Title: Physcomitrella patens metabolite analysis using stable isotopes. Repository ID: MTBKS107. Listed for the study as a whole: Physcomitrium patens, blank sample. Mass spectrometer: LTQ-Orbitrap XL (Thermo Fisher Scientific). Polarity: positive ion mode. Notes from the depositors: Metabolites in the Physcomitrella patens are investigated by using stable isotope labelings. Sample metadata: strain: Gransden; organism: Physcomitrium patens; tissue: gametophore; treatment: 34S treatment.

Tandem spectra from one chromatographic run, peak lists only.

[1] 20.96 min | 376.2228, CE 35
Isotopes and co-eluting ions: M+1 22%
130.106=16; 157.142=30; 158.164=15; 175.082=100; 203.117=33; 221.113=55; 247.034=3; 253.220=4; 271.215=5; 289.186=10; 299.043=11; 317.135=15; 358.103=5

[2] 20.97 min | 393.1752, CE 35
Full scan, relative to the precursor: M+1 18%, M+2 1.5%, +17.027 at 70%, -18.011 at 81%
114.016=6; 120.061=5; 146.088=57; 147.096=5; 148.103=5; 163.194=6; 173.183=13; 174.079=100; 175.088=16; 191.108=7; 192.184=17; 202.041=18; 209.075=5; 212.102=14; 220.157=14; 229.241=5; 237.188=15; 271.234=9; 287.163=7; 289.219=13; 305.305=5; 346.281=13; 347.308=6; 349.231=4; 364.265=24; 365.274=5; 374.236=31; 375.212=23

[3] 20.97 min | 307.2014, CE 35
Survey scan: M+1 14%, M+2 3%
102.961=6; 120.030=100; 127.026=5; 143.042=10; 144.920=30; 146.158=77; 164.175=12; 166.126=67; 192.119=76; 198.235=20; 202.168=21; 220.084=90; 247.045=5; 248.216=17; 261.219=29; 265.212=13; 265.882=3; 271.093=5; 289.115=20

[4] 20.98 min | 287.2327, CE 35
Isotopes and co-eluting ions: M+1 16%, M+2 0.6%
86.073=23; 87.081=12; 130.081=18; 131.087=11; 132.077=24; 182.154=19; 183.097=46; 200.161=39; 201.165=100; 228.076=4; 229.134=13; 242.214=42; 270.129=8; 279.171=5

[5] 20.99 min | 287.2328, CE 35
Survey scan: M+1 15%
86.045=30; 130.094=26; 130.989=4; 132.116=35; 182.164=45; 183.159=9; 200.104=100; 241.223=34; 242.293=5; 269.085=15

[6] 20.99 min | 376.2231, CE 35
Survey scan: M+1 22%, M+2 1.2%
130.021=16; 157.111=32; 158.138=17; 175.079=100; 203.067=34; 221.090=59; 247.100=4; 253.228=5; 271.152=4; 289.209=11; 299.125=9; 317.151=16; 358.115=5; 366.905=4

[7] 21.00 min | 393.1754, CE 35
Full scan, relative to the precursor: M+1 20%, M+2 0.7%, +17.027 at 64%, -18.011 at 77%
114.116=7; 119.987=6; 146.034=59; 147.096=7; 148.142=5; 163.118=7; 174.124=100; 175.154=10; 184.110=4; 191.099=7; 192.083=19; 202.034=21; 209.082=5; 212.077=16; 219.937=13; 229.230=5; 237.100=14; 287.010=5; 289.193=3; 305.166=5; 333.089=3; 346.275=12; 347.256=4; 364.262=28; 365.394=6; 374.162=8; 375.167=4

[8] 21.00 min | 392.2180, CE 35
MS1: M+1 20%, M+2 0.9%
120.031=5; 146.071=68; 147.975=6; 163.122=6; 174.075=100; 184.081=4; 191.001=5; 192.041=19; 202.043=24; 209.180=4; 212.059=11; 219.996=16; 229.195=4; 237.147=17; 287.137=6; 305.205=7; 346.262=16; 360.233=5; 364.350=34; 374.333=19

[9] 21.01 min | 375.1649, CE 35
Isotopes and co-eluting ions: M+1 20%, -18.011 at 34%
157.176=12; 175.073=26; 211.131=17; 221.217=16; 231.131=23; 235.105=12; 239.101=8; 249.057=22; 253.241=13; 271.289=22; 287.240=22; 289.138=11; 295.104=8; 305.191=8; 306.307=9; 307.227=22; 315.251=20; 321.206=19; 330.274=10; 331.231=13; 339.017=63; 352.069=15; 356.434=37; 357.101=100; 360.948=8; 365.266=9; 365.949=45; 366.802=26

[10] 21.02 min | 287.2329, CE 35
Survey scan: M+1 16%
86.117=30; 130.136=25; 132.102=31; 183.198=7; 200.099=100; 201.243=16; 228.238=8; 241.266=29; 242.305=8; 268.164=7; 269.166=14; 270.254=3

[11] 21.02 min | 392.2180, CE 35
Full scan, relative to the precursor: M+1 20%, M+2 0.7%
114.112=10; 120.085=3; 146.047=65; 148.005=5; 163.042=5; 174.067=100; 191.111=6; 192.166=22; 202.146=23; 209.120=9; 212.136=15; 220.049=12; 229.188=5; 237.046=15; 287.104=6; 305.200=6; 333.273=5; 346.236=13; 364.313=29; 374.140=11

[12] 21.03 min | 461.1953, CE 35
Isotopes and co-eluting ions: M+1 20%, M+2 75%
175.147=7; 193.146=11; 234.164=4; 251.056=100; 332.126=81; 443.267=8

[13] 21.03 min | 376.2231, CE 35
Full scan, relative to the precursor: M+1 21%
130.064=14; 157.099=32; 158.132=15; 175.030=100; 203.081=33; 221.051=54; 246.975=4; 253.175=5; 271.165=3; 289.292=9; 299.159=9; 317.262=17; 358.268=5; 366.754=6; 367.392=4

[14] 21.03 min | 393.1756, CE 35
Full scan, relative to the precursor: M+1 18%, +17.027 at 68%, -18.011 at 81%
120.085=4; 146.081=56; 147.143=5; 148.144=4; 163.088=7; 164.054=3; 174.057=100; 175.169=12; 184.191=4; 191.083=5; 192.109=21; 202.043=22; 209.189=5; 212.196=14; 219.945=12; 229.222=5; 237.084=15; 287.155=5; 305.229=5; 346.256=13; 347.254=4; 360.250=3; 364.260=26; 365.276=7; 374.183=5

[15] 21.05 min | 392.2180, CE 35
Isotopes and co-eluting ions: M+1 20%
114.154=10; 120.111=6; 146.080=59; 147.077=5; 148.085=6; 163.084=6; 173.167=13; 174.073=100; 175.195=12; 184.231=5; 191.226=9; 192.074=21; 202.043=23; 203.171=4; 209.072=5; 212.071=15; 220.105=14; 229.175=6; 237.230=12; 288.065=3; 305.229=4; 333.317=5; 346.252=11; 347.258=4; 364.293=22; 365.430=7; 373.254=4; 374.229=7

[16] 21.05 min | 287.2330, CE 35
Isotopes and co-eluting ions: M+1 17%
86.103=27; 130.026=25; 132.076=30; 182.120=47; 200.229=100; 228.117=9; 241.243=29; 269.191=5

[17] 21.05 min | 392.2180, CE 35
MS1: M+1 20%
114.154=7; 120.063=4; 146.082=57; 147.042=6; 148.151=4; 163.099=6; 174.149=100; 175.040=11; 184.109=4; 191.108=6; 192.062=19; 202.029=20; 203.181=3; 209.070=5; 212.080=13; 219.965=12; 229.237=4; 237.192=12; 259.202=3; 287.144=5; 305.164=4; 346.223=11; 347.336=3; 360.141=3; 364.302=27; 365.377=7; 374.224=3

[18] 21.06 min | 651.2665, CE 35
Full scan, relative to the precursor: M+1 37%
468.250=8; 496.286=4; 587.340=20; 605.292=13; 615.228=59; 633.206=100

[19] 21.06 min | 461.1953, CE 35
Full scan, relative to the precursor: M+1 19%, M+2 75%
175.133=6; 193.174=11; 234.199=4; 251.186=100; 332.130=78; 443.250=9

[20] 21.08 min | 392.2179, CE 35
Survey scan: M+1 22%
114.125=8; 120.094=5; 146.118=60; 147.048=8; 149.012=3; 163.100=8; 174.081=100; 175.155=12; 191.043=6; 192.124=17; 202.149=17; 203.016=4; 209.124=5; 212.139=11; 220.011=9; 229.196=3; 237.134=15; 259.236=13; 287.114=5; 305.191=6; 346.257=8; 360.285=6; 364.200=27; 374.097=5; 375.165=6

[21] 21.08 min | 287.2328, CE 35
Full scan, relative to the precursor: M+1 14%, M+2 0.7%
86.106=24; 130.051=19; 132.092=31; 182.218=49; 200.167=100; 228.118=9; 241.187=30

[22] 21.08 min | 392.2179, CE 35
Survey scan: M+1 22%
114.115=7; 120.095=5; 146.071=57; 147.094=8; 148.135=5; 163.023=6; 174.121=100; 175.035=13; 184.148=4; 191.154=6; 192.041=18; 202.000=21; 203.040=4; 209.032=5; 212.060=13; 220.051=15; 229.284=5; 237.120=13; 259.111=20; 287.008=6; 289.274=4; 305.159=5; 346.246=12; 347.203=4; 364.299=26; 365.390=7; 374.295=4; 375.322=7

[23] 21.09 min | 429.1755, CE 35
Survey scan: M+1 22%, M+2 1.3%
145.081=3; 163.194=19; 181.176=13; 205.171=19; 223.124=65; 247.210=4; 271.230=4; 289.195=12; 307.156=11; 375.090=10; 393.100=55; 411.124=100; 419.887=3

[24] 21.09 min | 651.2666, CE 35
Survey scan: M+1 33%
468.155=7; 496.186=3; 587.296=18; 605.229=11; 615.192=59; 633.177=100

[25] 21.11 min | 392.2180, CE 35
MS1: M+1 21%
114.123=6; 120.088=5; 146.084=66; 147.102=6; 148.096=6; 148.988=3; 150.159=4; 163.084=6; 174.053=100; 175.136=11; 184.173=3; 192.146=19; 202.074=19; 209.077=6; 212.043=14; 220.032=12; 237.044=16; 259.134=33; 287.128=3; 289.216=4; 305.166=5; 346.278=13; 347.351=4; 359.973=3; 364.225=23; 365.362=6; 374.189=8; 375.192=9

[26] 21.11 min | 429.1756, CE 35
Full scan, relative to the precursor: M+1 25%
163.182=21; 181.178=14; 205.211=18; 223.186=59; 247.187=5; 271.141=4; 289.150=10; 307.130=10; 375.124=10; 393.142=50; 411.111=100

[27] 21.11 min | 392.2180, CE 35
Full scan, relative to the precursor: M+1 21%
120.104=5; 146.033=58; 147.057=8; 148.128=5; 163.014=8; 174.078=100; 175.148=15; 184.147=4; 191.119=6; 192.007=17; 202.048=26; 209.141=5; 212.055=13; 220.112=11; 229.236=5; 237.044=13; 259.224=66; 267.147=4; 287.060=5; 288.086=4; 289.242=7; 305.196=6; 346.253=13; 347.237=5; 364.289=27; 365.291=7; 374.328=4; 375.290=16

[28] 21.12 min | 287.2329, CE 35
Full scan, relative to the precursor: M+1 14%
86.071=20; 130.119=21; 132.067=25; 182.136=50; 200.144=100; 228.143=9; 269.124=6

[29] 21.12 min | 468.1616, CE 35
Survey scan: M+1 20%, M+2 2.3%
362.241=10; 380.252=45; 406.314=11; 424.201=100

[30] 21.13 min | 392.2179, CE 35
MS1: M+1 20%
114.009=5; 120.109=5; 146.062=58; 147.136=5; 149.109=6; 163.088=7; 174.115=100; 175.174=12; 191.163=6; 192.094=20; 202.025=22; 209.164=6; 212.201=10; 217.116=4; 219.941=14; 229.192=5; 237.163=13; 259.138=84; 267.202=5; 271.232=4; 288.088=4; 289.236=8; 305.170=5; 346.242=13; 364.264=25; 365.274=6; 374.306=9; 375.198=22

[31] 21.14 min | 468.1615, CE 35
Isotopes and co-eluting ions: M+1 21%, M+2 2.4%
362.332=10; 380.268=48; 406.270=11; 424.183=100

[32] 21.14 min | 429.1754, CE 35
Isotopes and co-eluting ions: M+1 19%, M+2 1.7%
145.174=4; 163.097=20; 181.100=13; 205.126=19; 223.222=60; 247.214=4; 265.152=4; 271.155=4; 289.118=11; 307.182=11; 375.129=11; 393.094=49; 411.129=100; 419.942=4

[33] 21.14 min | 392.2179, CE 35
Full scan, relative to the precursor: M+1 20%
114.076=4; 146.098=32; 147.150=4; 163.083=3; 174.076=54; 175.142=9; 191.018=4; 192.108=11; 202.091=11; 209.155=3; 212.112=8; 217.121=4; 219.937=8; 237.095=6; 259.125=100; 267.214=5; 289.201=5; 346.230=6; 364.240=11; 365.266=5; 375.300=27

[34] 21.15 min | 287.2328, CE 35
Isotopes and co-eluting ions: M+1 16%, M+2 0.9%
86.063=23; 130.117=19; 182.199=53; 200.182=100; 228.117=12; 241.292=32; 269.165=8

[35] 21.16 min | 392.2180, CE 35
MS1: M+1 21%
114.086=4; 120.127=3; 146.052=31; 147.132=4; 148.008=3; 149.177=5; 163.112=4; 174.143=57; 175.105=6; 191.102=3; 192.114=9; 202.037=13; 212.173=9; 217.092=5; 220.075=5; 237.126=9; 259.148=100; 267.145=8; 271.156=3; 278.832=3; 289.243=5; 346.257=11; 364.179=13; 365.415=4; 373.084=5; 374.252=6; 375.237=25

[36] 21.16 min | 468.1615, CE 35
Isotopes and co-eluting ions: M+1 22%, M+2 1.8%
362.257=9; 380.229=46; 382.316=3; 406.233=10; 424.195=100

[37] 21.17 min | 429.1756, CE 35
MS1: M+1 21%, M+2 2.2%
145.045=3; 163.106=18; 181.131=14; 205.184=17; 223.222=60; 247.142=3; 271.115=4; 289.162=11; 307.225=13; 375.092=10; 393.138=51; 411.055=100; 419.505=4; 420.250=4

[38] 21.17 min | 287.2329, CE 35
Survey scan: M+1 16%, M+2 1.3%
86.074=27; 130.101=25; 132.135=38; 182.175=51; 200.125=100; 228.277=14; 241.265=37; 269.178=9; 277.962=4

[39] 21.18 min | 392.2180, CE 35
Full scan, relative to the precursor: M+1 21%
146.038=17; 173.190=4; 174.108=27; 175.085=4; 192.131=5; 202.060=6; 212.119=3; 217.186=6; 219.943=4; 259.119=100; 260.191=3; 267.099=7; 346.190=3; 364.260=7; 375.093=28

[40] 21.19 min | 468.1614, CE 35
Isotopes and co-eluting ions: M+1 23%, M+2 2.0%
320.223=3; 362.193=11; 380.273=52; 381.315=13; 382.223=3; 406.183=10; 424.204=100; 425.293=20

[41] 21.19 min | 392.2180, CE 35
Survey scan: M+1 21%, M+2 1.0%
114.139=3; 120.112=4; 145.997=42; 163.109=3; 174.072=61; 184.197=4; 191.065=4; 192.138=15; 202.055=16; 209.063=4; 212.020=11; 220.070=9; 229.173=4; 237.182=9; 259.128=100; 269.123=5; 287.225=4; 305.094=4; 346.332=10; 364.214=19; 374.221=13; 375.247=23; 382.678=4

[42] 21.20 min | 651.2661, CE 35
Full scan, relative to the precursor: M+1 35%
468.268=5; 496.166=5; 514.172=3; 587.290=3; 615.193=47; 633.224=100

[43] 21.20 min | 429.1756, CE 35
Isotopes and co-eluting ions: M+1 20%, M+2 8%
163.168=15; 181.098=14; 205.168=16; 223.139=48; 247.195=3; 271.166=7; 289.195=9; 307.174=9; 364.831=3; 375.040=10; 385.152=3; 393.115=46; 411.004=100; 419.349=19; 420.422=9

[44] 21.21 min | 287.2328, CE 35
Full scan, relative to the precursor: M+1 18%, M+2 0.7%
86.047=27; 130.094=19; 132.078=32; 182.183=43; 200.191=100; 228.218=7; 241.219=31; 269.223=14

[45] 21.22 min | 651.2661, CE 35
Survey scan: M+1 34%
468.164=6; 496.162=4; 514.154=3; 615.256=48; 616.267=17; 633.167=100; 634.192=32

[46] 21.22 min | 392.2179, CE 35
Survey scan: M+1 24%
114.132=3; 146.015=33; 149.073=3; 163.117=5; 174.111=60; 191.180=4; 192.109=11; 202.049=15; 212.140=10; 220.027=9; 237.138=12; 259.154=100; 269.212=6; 287.258=5; 305.232=3; 346.342=6; 364.257=17; 374.196=13; 375.292=27

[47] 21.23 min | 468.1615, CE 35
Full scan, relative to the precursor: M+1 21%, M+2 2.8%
320.177=4; 362.286=10; 380.263=45; 382.197=3; 406.265=10; 424.165=100; 450.154=4

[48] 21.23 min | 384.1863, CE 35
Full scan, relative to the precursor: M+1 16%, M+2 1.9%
292.946=10; 310.793=100

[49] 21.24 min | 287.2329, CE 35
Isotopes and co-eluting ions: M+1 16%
86.098=36; 126.074=5; 129.959=24; 132.163=47; 182.125=43; 200.136=100; 228.155=18; 241.294=33; 269.097=8

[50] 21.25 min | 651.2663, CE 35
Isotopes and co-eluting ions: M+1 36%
468.201=9; 496.172=5; 514.106=4; 587.302=3; 615.209=55; 616.202=19; 633.195=100; 634.298=32

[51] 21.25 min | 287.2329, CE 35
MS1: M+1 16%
86.051=49; 112.142=4; 126.158=9; 130.093=26; 132.131=70; 182.218=57; 200.219=100; 228.236=23; 241.216=40; 269.098=7
